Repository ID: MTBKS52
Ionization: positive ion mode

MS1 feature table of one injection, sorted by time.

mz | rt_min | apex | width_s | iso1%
111.975 | 3.73 | 1.4e1 | 4 | -
449.111 | 3.74 | 1.0e1 | 4 | -
100.508 | 3.74 | 1.0e1 | 4 | -
114.969 | 3.74 | 1.0e1 | 8 | -
143.960 | 3.75 | 8.1e0 | 4 | -
113.964 | 3.76 | 5.6e1 | 4 | -
169.967 | 3.76 | 8.1e0 | 3 | -
667.836 | 3.77 | 2.0e1 | 4 | -
1183.259 | 3.80 | 6.1e1 | 3 | -
597.143 | 3.80 | 6.0e1 | 4 | -
265.154 | 3.80 | 4.5e1 | 3 | -
604.137 | 3.80 | 3.1e1 | 5 | -
293.116 | 3.80 | 2.5e1 | 3 | -
607.594 | 3.81 | 6.6e1 | 3 | -
1794.353 | 3.81 | 3.5e1 | 3 | -
615.126 | 3.81 | 2.0e1 | 5 | -
677.097 | 3.81 | 1.5e1 | 4 | -
1798.317 | 3.81 | 1.2e1 | 3 | -
547.561 | 3.81 | 1.0e1 | 3 | -
1743.417 | 3.81 | 6.1e1 | 3 | -
607.091 | 3.81 | 2.0e1 | 4 | -
100.506 | 3.81 | 8.1e0 | 3 | -
318.530 | 3.83 | 1.0e1 | 4 | -
409.168 | 3.86 | 3.0e1 | 3 | -
186.951 | 3.86 | 2.9e1 | 7 | -
157.998 | 3.86 | 1.7e1 | 15 | -
610.085 | 3.86 | 1.0e1 | 3 | -
1161.283 | 3.87 | 6.2e1 | 3 | -
245.186 | 3.88 | 6.7e1 | 3 | -
1145.289 | 3.88 | 5.2e1 | 4 | -
548.132 | 3.89 | 4.0e1 | 4 | -
1198.214 | 3.89 | 2.5e1 | 3 | -
207.137 | 3.89 | 2.2e1 | 4 | -
591.587 | 3.89 | 2.1e1 | 4 | -
440.104 | 3.89 | 1.5e1 | 2 | -
1152.242 | 3.89 | 1.5e1 | 4 | -
659.091 | 3.90 | 1.1e1 | 4 | -
169.981 | 3.92 | 8.1e0 | 5 | -
411.188 | 3.92 | 1.9e1 | 3 | -
609.137 | 3.93 | 5.0e1 | 4 | -
